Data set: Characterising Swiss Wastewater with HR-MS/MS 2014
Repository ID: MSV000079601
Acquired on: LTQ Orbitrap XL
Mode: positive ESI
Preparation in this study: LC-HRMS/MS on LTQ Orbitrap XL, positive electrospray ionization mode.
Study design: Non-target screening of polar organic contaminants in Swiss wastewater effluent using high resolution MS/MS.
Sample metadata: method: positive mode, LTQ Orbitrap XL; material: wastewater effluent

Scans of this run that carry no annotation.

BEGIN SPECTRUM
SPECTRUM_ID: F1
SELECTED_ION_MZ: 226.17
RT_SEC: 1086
mass_to_charge:126.032 y:4,
mass_to_charge:132.950 y:4,
mass_to_charge:140.030 y:3,
mass_to_charge:141.072 y:3,
mass_to_charge:141.846 y:2,
mass_to_charge:157.920 y:3,
mass_to_charge:163.069 y:4,
mass_to_charge:169.873 y:80,
mass_to_charge:180.033 y:17,
mass_to_charge:182.793 y:2,
mass_to_charge:183.957 y:100,
mass_to_charge:194.107 y:8,
mass_to_charge:197.998 y:5,
mass_to_charge:208.060 y:21,
mass_to_charge:209.068 y:5,
mass_to_charge:210.119 y:8,
mass_to_charge:217.083 y:6
END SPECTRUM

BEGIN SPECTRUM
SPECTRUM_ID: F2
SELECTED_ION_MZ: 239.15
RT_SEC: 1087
mass_to_charge:78.011 y:4,
mass_to_charge:88.978 y:10,
mass_to_charge:90.915 y:14,
mass_to_charge:118.992 y:6,
mass_to_charge:123.129 y:5,
mass_to_charge:126.129 y:6,
mass_to_charge:131.963 y:6,
mass_to_charge:132.965 y:14,
mass_to_charge:140.097 y:5,
mass_to_charge:146.993 y:4,
mass_to_charge:155.047 y:4,
mass_to_charge:163.010 y:8,
mass_to_charge:167.011 y:5,
mass_to_charge:171.056 y:14,
mass_to_charge:178.847 y:6,
mass_to_charge:180.896 y:4,
mass_to_charge:182.080 y:100,
mass_to_charge:183.100 y:13,
mass_to_charge:184.961 y:4,
mass_to_charge:193.087 y:18,
mass_to_charge:195.120 y:25,
mass_to_charge:197.175 y:17,
mass_to_charge:203.045 y:12,
mass_to_charge:206.908 y:49,
mass_to_charge:208.109 y:3,
mass_to_charge:209.111 y:48,
mass_to_charge:220.988 y:87,
mass_to_charge:224.956 y:16
END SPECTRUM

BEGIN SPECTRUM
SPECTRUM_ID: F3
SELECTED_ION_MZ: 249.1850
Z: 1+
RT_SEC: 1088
mass_to_charge:160.982 y:7,
mass_to_charge:165.211 y:3,
mass_to_charge:173.162 y:3,
mass_to_charge:175.131 y:6,
mass_to_charge:176.063 y:2,
mass_to_charge:176.892 y:2,
mass_to_charge:178.974 y:3,
mass_to_charge:189.118 y:12,
mass_to_charge:191.141 y:5,
mass_to_charge:193.049 y:10,
mass_to_charge:202.984 y:12,
mass_to_charge:205.001 y:4,
mass_to_charge:213.032 y:11,
mass_to_charge:216.871 y:22,
mass_to_charge:220.831 y:3,
mass_to_charge:230.982 y:100
END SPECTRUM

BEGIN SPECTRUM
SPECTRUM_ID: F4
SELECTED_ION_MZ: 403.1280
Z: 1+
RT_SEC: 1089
mass_to_charge:249.282 y:14,
mass_to_charge:256.000 y:5,
mass_to_charge:285.176 y:17,
mass_to_charge:289.833 y:3,
mass_to_charge:296.029 y:10,
mass_to_charge:307.214 y:38,
mass_to_charge:318.917 y:4,
mass_to_charge:333.923 y:30,
mass_to_charge:335.941 y:47,
mass_to_charge:336.871 y:15,
mass_to_charge:341.198 y:100,
mass_to_charge:354.333 y:4,
mass_to_charge:358.228 y:60,
mass_to_charge:361.000 y:4,
mass_to_charge:368.180 y:36,
mass_to_charge:369.365 y:19,
mass_to_charge:372.026 y:81,
mass_to_charge:372.798 y:7,
mass_to_charge:386.254 y:12,
mass_to_charge:397.958 y:12
END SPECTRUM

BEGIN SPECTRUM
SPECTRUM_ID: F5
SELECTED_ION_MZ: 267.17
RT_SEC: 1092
mass_to_charge:98.900 y:7,
mass_to_charge:130.833 y:4,
mass_to_charge:148.989 y:9,
mass_to_charge:150.898 y:8,
mass_to_charge:154.975 y:16,
mass_to_charge:161.014 y:9,
mass_to_charge:162.943 y:7,
mass_to_charge:170.866 y:5,
mass_to_charge:182.059 y:10,
mass_to_charge:182.964 y:11,
mass_to_charge:185.076 y:4,
mass_to_charge:190.028 y:10,
mass_to_charge:192.898 y:5,
mass_to_charge:197.029 y:5,
mass_to_charge:202.996 y:9,
mass_to_charge:207.804 y:11,
mass_to_charge:208.973 y:15,
mass_to_charge:210.921 y:49,
mass_to_charge:220.900 y:20,
mass_to_charge:224.880 y:34,
mass_to_charge:231.017 y:15,
mass_to_charge:234.933 y:41,
mass_to_charge:237.175 y:5,
mass_to_charge:239.201 y:8,
mass_to_charge:244.929 y:8,
mass_to_charge:249.075 y:93,
mass_to_charge:250.834 y:100,
mass_to_charge:251.859 y:14
END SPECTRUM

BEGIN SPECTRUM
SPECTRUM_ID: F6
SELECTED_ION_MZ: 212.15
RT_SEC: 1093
mass_to_charge:81.027 y:3,
mass_to_charge:86.109 y:4,
mass_to_charge:107.031 y:3,
mass_to_charge:119.107 y:3,
mass_to_charge:119.867 y:2,
mass_to_charge:126.090 y:7,
mass_to_charge:134.025 y:6,
mass_to_charge:138.044 y:2,
mass_to_charge:140.116 y:3,
mass_to_charge:142.132 y:2,
mass_to_charge:155.956 y:8,
mass_to_charge:159.038 y:2,
mass_to_charge:163.037 y:34,
mass_to_charge:167.188 y:11,
mass_to_charge:169.882 y:100,
mass_to_charge:177.014 y:8,
mass_to_charge:179.906 y:32,
mass_to_charge:193.967 y:58,
mass_to_charge:195.095 y:21,
mass_to_charge:197.023 y:3
END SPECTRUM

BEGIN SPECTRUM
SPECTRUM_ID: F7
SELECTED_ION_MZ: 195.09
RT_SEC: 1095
mass_to_charge:66.959 y:2,
mass_to_charge:69.029 y:3,
mass_to_charge:85.064 y:6,
mass_to_charge:86.949 y:2,
mass_to_charge:88.917 y:36,
mass_to_charge:103.044 y:5,
mass_to_charge:110.964 y:4,
mass_to_charge:121.076 y:7,
mass_to_charge:124.042 y:4,
mass_to_charge:127.170 y:7,
mass_to_charge:131.025 y:6,
mass_to_charge:133.078 y:17,
mass_to_charge:135.099 y:10,
mass_to_charge:137.929 y:71,
mass_to_charge:138.975 y:7,
mass_to_charge:149.062 y:25,
mass_to_charge:151.071 y:2,
mass_to_charge:152.131 y:3,
mass_to_charge:153.079 y:8,
mass_to_charge:153.859 y:3,
mass_to_charge:165.150 y:16,
mass_to_charge:165.951 y:4,
mass_to_charge:176.974 y:100,
mass_to_charge:178.127 y:4
END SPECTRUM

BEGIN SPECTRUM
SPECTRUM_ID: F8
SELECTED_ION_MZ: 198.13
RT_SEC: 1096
mass_to_charge:69.083 y:3,
mass_to_charge:81.883 y:6,
mass_to_charge:99.917 y:5,
mass_to_charge:114.022 y:14,
mass_to_charge:120.868 y:8,
mass_to_charge:123.923 y:47,
mass_to_charge:124.909 y:18,
mass_to_charge:125.887 y:7,
mass_to_charge:127.952 y:8,
mass_to_charge:136.917 y:4,
mass_to_charge:151.927 y:25,
mass_to_charge:154.951 y:12,
mass_to_charge:156.083 y:5,
mass_to_charge:162.039 y:7,
mass_to_charge:163.096 y:14,
mass_to_charge:165.953 y:40,
mass_to_charge:167.951 y:9,
mass_to_charge:169.967 y:55,
mass_to_charge:170.788 y:7,
mass_to_charge:179.907 y:100
END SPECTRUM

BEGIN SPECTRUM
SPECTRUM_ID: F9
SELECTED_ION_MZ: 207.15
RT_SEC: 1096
mass_to_charge:88.902 y:30,
mass_to_charge:100.955 y:4,
mass_to_charge:119.078 y:3,
mass_to_charge:128.924 y:12,
mass_to_charge:131.088 y:3,
mass_to_charge:132.098 y:4,
mass_to_charge:132.958 y:35,
mass_to_charge:134.154 y:3,
mass_to_charge:134.847 y:3,
mass_to_charge:136.925 y:3,
mass_to_charge:144.998 y:41,
mass_to_charge:148.844 y:5,
mass_to_charge:150.945 y:100,
mass_to_charge:161.010 y:8,
mass_to_charge:162.112 y:3,
mass_to_charge:162.939 y:7,
mass_to_charge:165.016 y:12,
mass_to_charge:174.870 y:46,
mass_to_charge:177.046 y:6,
mass_to_charge:178.931 y:3,
mass_to_charge:188.994 y:32,
mass_to_charge:191.069 y:4
END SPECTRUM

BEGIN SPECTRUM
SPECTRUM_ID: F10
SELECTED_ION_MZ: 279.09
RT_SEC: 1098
mass_to_charge:148.904 y:57,
mass_to_charge:200.858 y:91,
mass_to_charge:204.089 y:2,
mass_to_charge:204.802 y:100,
mass_to_charge:218.940 y:5,
mass_to_charge:222.923 y:7,
mass_to_charge:233.041 y:2,
mass_to_charge:243.255 y:2,
mass_to_charge:247.027 y:21,
mass_to_charge:261.035 y:9
END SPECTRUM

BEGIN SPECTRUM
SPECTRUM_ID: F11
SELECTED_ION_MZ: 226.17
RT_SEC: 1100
mass_to_charge:110.948 y:2,
mass_to_charge:111.868 y:4,
mass_to_charge:141.922 y:12,
mass_to_charge:169.952 y:80,
mass_to_charge:180.007 y:4,
mass_to_charge:182.115 y:2,
mass_to_charge:183.932 y:100,
mass_to_charge:194.008 y:10,
mass_to_charge:208.083 y:13,
mass_to_charge:208.906 y:11,
mass_to_charge:210.149 y:4,
mass_to_charge:211.040 y:2
END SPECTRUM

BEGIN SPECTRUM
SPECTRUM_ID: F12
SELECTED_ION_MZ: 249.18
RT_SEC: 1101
mass_to_charge:121.091 y:3,
mass_to_charge:149.014 y:2,
mass_to_charge:160.908 y:2,
mass_to_charge:165.020 y:2,
mass_to_charge:173.137 y:6,
mass_to_charge:175.048 y:6,
mass_to_charge:187.083 y:2,
mass_to_charge:189.168 y:18,
mass_to_charge:190.981 y:5,
mass_to_charge:193.029 y:9,
mass_to_charge:202.834 y:10,
mass_to_charge:204.961 y:6,
mass_to_charge:206.841 y:5,
mass_to_charge:212.834 y:2,
mass_to_charge:216.813 y:35,
mass_to_charge:221.152 y:7,
mass_to_charge:231.010 y:100,
mass_to_charge:234.730 y:3
END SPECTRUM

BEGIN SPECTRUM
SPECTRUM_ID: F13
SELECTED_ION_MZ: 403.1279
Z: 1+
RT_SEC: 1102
mass_to_charge:162.960 y:8,
mass_to_charge:179.951 y:10,
mass_to_charge:188.951 y:10,
mass_to_charge:288.750 y:3,
mass_to_charge:299.917 y:5,
mass_to_charge:304.728 y:69,
mass_to_charge:306.108 y:12,
mass_to_charge:315.752 y:19,
mass_to_charge:318.891 y:11,
mass_to_charge:325.899 y:32,
mass_to_charge:329.860 y:15,
mass_to_charge:335.836 y:16,
mass_to_charge:355.058 y:11,
mass_to_charge:358.229 y:94,
mass_to_charge:360.124 y:26,
mass_to_charge:372.069 y:100,
mass_to_charge:372.817 y:23,
mass_to_charge:386.077 y:20,
mass_to_charge:387.083 y:4,
mass_to_charge:390.279 y:12,
mass_to_charge:395.750 y:4
END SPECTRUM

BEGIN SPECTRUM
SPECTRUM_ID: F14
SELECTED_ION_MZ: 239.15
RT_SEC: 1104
mass_to_charge:71.990 y:7,
mass_to_charge:78.023 y:15,
mass_to_charge:89.037 y:5,
mass_to_charge:90.973 y:21,
mass_to_charge:97.944 y:5,
mass_to_charge:122.994 y:12,
mass_to_charge:132.923 y:32,
mass_to_charge:141.001 y:6,
mass_to_charge:145.165 y:8,
mass_to_charge:146.991 y:7,
mass_to_charge:161.152 y:16,
mass_to_charge:164.904 y:11,
mass_to_charge:170.978 y:20,
mass_to_charge:176.874 y:13,
mass_to_charge:178.950 y:21,
mass_to_charge:181.943 y:91,
mass_to_charge:183.192 y:22,
mass_to_charge:193.156 y:11,
mass_to_charge:195.022 y:28,
mass_to_charge:196.950 y:18,
mass_to_charge:203.205 y:6,
mass_to_charge:206.936 y:100,
mass_to_charge:208.053 y:7,
mass_to_charge:208.998 y:56,
mass_to_charge:220.888 y:76,
mass_to_charge:222.110 y:14,
mass_to_charge:222.891 y:14,
mass_to_charge:224.937 y:9
END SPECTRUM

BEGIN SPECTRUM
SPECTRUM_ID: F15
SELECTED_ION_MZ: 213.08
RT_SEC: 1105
mass_to_charge:67.035 y:3,
mass_to_charge:71.953 y:44,
mass_to_charge:77.990 y:21,
mass_to_charge:87.912 y:26,
mass_to_charge:92.866 y:4,
mass_to_charge:112.918 y:3,
mass_to_charge:123.107 y:4,
mass_to_charge:134.938 y:23,
mass_to_charge:138.167 y:2,
mass_to_charge:140.826 y:50,
mass_to_charge:152.929 y:14,
mass_to_charge:156.920 y:8,
mass_to_charge:164.123 y:5,
mass_to_charge:164.883 y:6,
mass_to_charge:167.115 y:23,
mass_to_charge:169.188 y:3,
mass_to_charge:170.947 y:49,
mass_to_charge:176.957 y:26,
mass_to_charge:180.960 y:82,
mass_to_charge:184.892 y:100,
mass_to_charge:195.015 y:86,
mass_to_charge:195.997 y:6
END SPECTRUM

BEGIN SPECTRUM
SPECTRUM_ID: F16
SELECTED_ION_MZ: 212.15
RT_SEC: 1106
mass_to_charge:125.965 y:7,
mass_to_charge:138.081 y:8,
mass_to_charge:152.072 y:7,
mass_to_charge:152.940 y:3,
mass_to_charge:154.984 y:4,
mass_to_charge:155.910 y:4,
mass_to_charge:163.042 y:19,
mass_to_charge:166.039 y:9,
mass_to_charge:166.866 y:2,
mass_to_charge:170.007 y:100,
mass_to_charge:176.135 y:3,
mass_to_charge:179.880 y:9,
mass_to_charge:182.029 y:3,
mass_to_charge:194.121 y:37,
mass_to_charge:195.016 y:6
END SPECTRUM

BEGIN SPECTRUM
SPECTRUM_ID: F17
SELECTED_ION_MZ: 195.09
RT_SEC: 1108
mass_to_charge:84.888 y:3,
mass_to_charge:88.933 y:42,
mass_to_charge:96.960 y:10,
mass_to_charge:107.125 y:3,
mass_to_charge:108.965 y:4,
mass_to_charge:110.027 y:4,
mass_to_charge:116.922 y:6,
mass_to_charge:120.939 y:10,
mass_to_charge:122.954 y:7,
mass_to_charge:127.029 y:10,
mass_to_charge:130.829 y:15,
mass_to_charge:132.950 y:44,
mass_to_charge:135.028 y:4,
mass_to_charge:137.073 y:16,
mass_to_charge:137.927 y:100,
mass_to_charge:147.883 y:4,
mass_to_charge:149.129 y:15,
mass_to_charge:150.085 y:8,
mass_to_charge:151.913 y:13,
mass_to_charge:176.951 y:71,
mass_to_charge:177.962 y:7
END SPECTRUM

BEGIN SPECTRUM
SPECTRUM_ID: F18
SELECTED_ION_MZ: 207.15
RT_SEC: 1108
mass_to_charge:71.970 y:8,
mass_to_charge:72.992 y:4,
mass_to_charge:88.992 y:40,
mass_to_charge:104.947 y:3,
mass_to_charge:107.037 y:3,
mass_to_charge:117.040 y:3,
mass_to_charge:118.982 y:4,
mass_to_charge:129.083 y:2,
mass_to_charge:130.999 y:7,
mass_to_charge:132.909 y:59,
mass_to_charge:137.150 y:2,
mass_to_charge:144.941 y:44,
mass_to_charge:146.948 y:7,
mass_to_charge:149.005 y:3,
mass_to_charge:151.043 y:100,
mass_to_charge:160.902 y:4,
mass_to_charge:162.952 y:5,
mass_to_charge:164.883 y:6,
mass_to_charge:174.828 y:31,
mass_to_charge:179.087 y:6,
mass_to_charge:186.903 y:3,
mass_to_charge:189.076 y:39,
mass_to_charge:190.042 y:6,
mass_to_charge:190.857 y:7,
mass_to_charge:192.090 y:4
END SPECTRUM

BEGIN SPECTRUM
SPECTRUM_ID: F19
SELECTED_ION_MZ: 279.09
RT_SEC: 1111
mass_to_charge:148.888 y:47,
mass_to_charge:200.935 y:100,
mass_to_charge:205.197 y:5,
mass_to_charge:219.019 y:3,
mass_to_charge:222.900 y:3,
mass_to_charge:233.020 y:6,
mass_to_charge:246.944 y:25,
mass_to_charge:261.075 y:8
END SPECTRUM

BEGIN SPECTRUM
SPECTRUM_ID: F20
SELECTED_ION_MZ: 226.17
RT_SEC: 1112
mass_to_charge:142.060 y:6,
mass_to_charge:155.000 y:2,
mass_to_charge:156.040 y:3,
mass_to_charge:164.041 y:2,
mass_to_charge:165.961 y:3,
mass_to_charge:168.975 y:7,
mass_to_charge:169.944 y:100,
mass_to_charge:181.046 y:7,
mass_to_charge:181.921 y:3,
mass_to_charge:184.033 y:72,
mass_to_charge:190.013 y:2,
mass_to_charge:194.011 y:10,
mass_to_charge:195.230 y:8,
mass_to_charge:207.983 y:14,
mass_to_charge:208.839 y:5,
mass_to_charge:209.921 y:17,
mass_to_charge:218.997 y:6
END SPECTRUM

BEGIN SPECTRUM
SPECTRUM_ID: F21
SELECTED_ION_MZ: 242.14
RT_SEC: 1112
mass_to_charge:83.971 y:3,
mass_to_charge:87.892 y:9,
mass_to_charge:102.039 y:7,
mass_to_charge:111.965 y:4,
mass_to_charge:115.970 y:4,
mass_to_charge:129.876 y:2,
mass_to_charge:142.026 y:4,
mass_to_charge:142.881 y:5,
mass_to_charge:151.961 y:3,
mass_to_charge:157.191 y:3,
mass_to_charge:157.961 y:17,
mass_to_charge:172.197 y:3,
mass_to_charge:182.205 y:5,
mass_to_charge:185.032 y:3,
mass_to_charge:186.101 y:100,
mass_to_charge:193.078 y:15,
mass_to_charge:195.976 y:8,
mass_to_charge:197.981 y:18,
mass_to_charge:198.998 y:5,
mass_to_charge:199.998 y:68,
mass_to_charge:205.954 y:3,
mass_to_charge:208.957 y:2,
mass_to_charge:209.965 y:21,
mass_to_charge:210.940 y:3,
mass_to_charge:211.876 y:14,
mass_to_charge:223.844 y:64,
mass_to_charge:224.875 y:23
END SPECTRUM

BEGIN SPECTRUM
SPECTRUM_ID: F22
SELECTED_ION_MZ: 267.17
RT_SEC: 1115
mass_to_charge:95.035 y:3,
mass_to_charge:98.974 y:10,
mass_to_charge:108.988 y:4,
mass_to_charge:115.027 y:2,
mass_to_charge:115.836 y:4,
mass_to_charge:150.970 y:3,
mass_to_charge:155.059 y:8,
mass_to_charge:155.877 y:2,
mass_to_charge:167.177 y:4,
mass_to_charge:177.195 y:4,
mass_to_charge:179.043 y:3,
mass_to_charge:186.043 y:6,
mass_to_charge:189.227 y:6,
mass_to_charge:193.119 y:10,
mass_to_charge:196.978 y:4,
mass_to_charge:206.980 y:4,
mass_to_charge:208.914 y:9,
mass_to_charge:210.906 y:38,
mass_to_charge:220.998 y:20,
mass_to_charge:223.914 y:4,
mass_to_charge:224.819 y:10,
mass_to_charge:231.089 y:5,
mass_to_charge:234.803 y:41,
mass_to_charge:239.101 y:6,
mass_to_charge:248.996 y:70,
mass_to_charge:250.055 y:8,
mass_to_charge:250.765 y:100,
mass_to_charge:252.249 y:5
END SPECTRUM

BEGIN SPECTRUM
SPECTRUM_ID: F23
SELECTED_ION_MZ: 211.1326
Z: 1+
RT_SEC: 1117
mass_to_charge:121.961 y:3,
mass_to_charge:126.012 y:11,
mass_to_charge:128.077 y:3,
mass_to_charge:152.821 y:6,
mass_to_charge:159.015 y:5,
mass_to_charge:163.063 y:7,
mass_to_charge:170.093 y:100,
mass_to_charge:179.989 y:30,
mass_to_charge:184.038 y:2,
mass_to_charge:193.871 y:44,
mass_to_charge:195.055 y:15
END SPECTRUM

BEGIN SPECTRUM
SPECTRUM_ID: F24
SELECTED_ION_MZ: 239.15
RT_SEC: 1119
mass_to_charge:89.114 y:6,
mass_to_charge:90.916 y:5,
mass_to_charge:104.898 y:5,
mass_to_charge:110.863 y:2,
mass_to_charge:132.937 y:11,
mass_to_charge:136.928 y:4,
mass_to_charge:151.041 y:3,
mass_to_charge:153.865 y:3,
mass_to_charge:166.114 y:3,
mass_to_charge:170.867 y:11,
mass_to_charge:177.110 y:8,
mass_to_charge:179.209 y:5,
mass_to_charge:182.095 y:81,
mass_to_charge:183.144 y:16,
mass_to_charge:192.061 y:8,
mass_to_charge:192.788 y:9,
mass_to_charge:195.199 y:11,
mass_to_charge:195.882 y:2,
mass_to_charge:203.075 y:10,
mass_to_charge:207.005 y:100,
mass_to_charge:208.137 y:8,
mass_to_charge:209.037 y:33,
mass_to_charge:221.068 y:65,
mass_to_charge:222.909 y:30,
mass_to_charge:223.885 y:3,
mass_to_charge:224.956 y:5
END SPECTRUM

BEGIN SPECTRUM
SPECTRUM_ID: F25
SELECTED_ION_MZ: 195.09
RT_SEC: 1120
mass_to_charge:82.921 y:3,
mass_to_charge:88.891 y:32,
mass_to_charge:90.946 y:3,
mass_to_charge:96.922 y:15,
mass_to_charge:107.004 y:6,
mass_to_charge:122.936 y:5,
mass_to_charge:130.852 y:7,
mass_to_charge:132.914 y:13,
mass_to_charge:134.885 y:10,
mass_to_charge:135.881 y:2,
mass_to_charge:137.969 y:47,
mass_to_charge:145.044 y:2,
mass_to_charge:148.951 y:18,
mass_to_charge:150.873 y:10,
mass_to_charge:152.970 y:7,
mass_to_charge:164.896 y:8,
mass_to_charge:166.908 y:2,
mass_to_charge:175.113 y:2,
mass_to_charge:176.973 y:100,
mass_to_charge:180.782 y:20
END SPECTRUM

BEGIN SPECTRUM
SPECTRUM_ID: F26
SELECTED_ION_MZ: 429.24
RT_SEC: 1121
mass_to_charge:202.913 y:5,
mass_to_charge:210.124 y:4,
mass_to_charge:221.856 y:2,
mass_to_charge:282.708 y:2,
mass_to_charge:283.333 y:3,
mass_to_charge:298.990 y:3,
mass_to_charge:301.015 y:5,
mass_to_charge:317.169 y:7,
mass_to_charge:318.679 y:17,
mass_to_charge:323.213 y:4,
mass_to_charge:329.011 y:25,
mass_to_charge:336.979 y:8,
mass_to_charge:340.879 y:100,
mass_to_charge:358.747 y:15,
mass_to_charge:369.231 y:6,
mass_to_charge:371.156 y:3,
mass_to_charge:379.179 y:4,
mass_to_charge:382.935 y:29,
mass_to_charge:391.747 y:4,
mass_to_charge:393.121 y:2,
mass_to_charge:397.015 y:21,
mass_to_charge:397.703 y:2,
mass_to_charge:399.403 y:3,
mass_to_charge:411.074 y:6,
mass_to_charge:412.318 y:5,
mass_to_charge:414.165 y:5,
mass_to_charge:420.146 y:97,
mass_to_charge:420.704 y:25
END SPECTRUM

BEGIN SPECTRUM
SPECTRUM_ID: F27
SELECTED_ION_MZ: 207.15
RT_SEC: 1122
mass_to_charge:71.902 y:9,
mass_to_charge:88.928 y:42,
mass_to_charge:101.081 y:3,
mass_to_charge:119.087 y:3,
mass_to_charge:121.072 y:3,
mass_to_charge:136.914 y:6,
mass_to_charge:144.948 y:22,
mass_to_charge:146.979 y:3,
mass_to_charge:150.992 y:100,
mass_to_charge:160.913 y:5,
mass_to_charge:164.944 y:18,
mass_to_charge:174.904 y:38,
mass_to_charge:189.089 y:21,
mass_to_charge:189.973 y:3,
mass_to_charge:190.989 y:7
END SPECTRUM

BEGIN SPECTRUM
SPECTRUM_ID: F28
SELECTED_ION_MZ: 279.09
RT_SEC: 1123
mass_to_charge:148.848 y:52,
mass_to_charge:166.880 y:3,
mass_to_charge:185.991 y:2,
mass_to_charge:200.922 y:100,
mass_to_charge:204.127 y:6,
mass_to_charge:204.823 y:68,
mass_to_charge:218.856 y:3,
mass_to_charge:223.141 y:7,
mass_to_charge:232.896 y:6,
mass_to_charge:235.071 y:2,
mass_to_charge:247.018 y:32,
mass_to_charge:261.210 y:7
END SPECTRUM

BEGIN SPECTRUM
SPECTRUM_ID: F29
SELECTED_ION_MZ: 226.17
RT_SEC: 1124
mass_to_charge:99.060 y:6,
mass_to_charge:119.950 y:2,
mass_to_charge:141.961 y:26,
mass_to_charge:151.906 y:4,
mass_to_charge:155.200 y:4,
mass_to_charge:162.882 y:2,
mass_to_charge:163.859 y:3,
mass_to_charge:167.101 y:5,
mass_to_charge:169.963 y:100,
mass_to_charge:184.054 y:57,
mass_to_charge:194.072 y:8,
mass_to_charge:196.005 y:4,
mass_to_charge:198.092 y:5,
mass_to_charge:207.964 y:28,
mass_to_charge:208.827 y:6,
mass_to_charge:211.065 y:8
END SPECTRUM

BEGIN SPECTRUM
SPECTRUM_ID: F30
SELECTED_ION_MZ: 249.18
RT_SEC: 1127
mass_to_charge:147.088 y:3,
mass_to_charge:160.909 y:2,
mass_to_charge:163.929 y:2,
mass_to_charge:173.068 y:14,
mass_to_charge:187.108 y:2,
mass_to_charge:188.997 y:13,
mass_to_charge:191.052 y:5,
mass_to_charge:192.997 y:5,
mass_to_charge:202.929 y:10,
mass_to_charge:204.880 y:10,
mass_to_charge:205.843 y:2,
mass_to_charge:207.001 y:5,
mass_to_charge:216.774 y:29,
mass_to_charge:230.988 y:100
END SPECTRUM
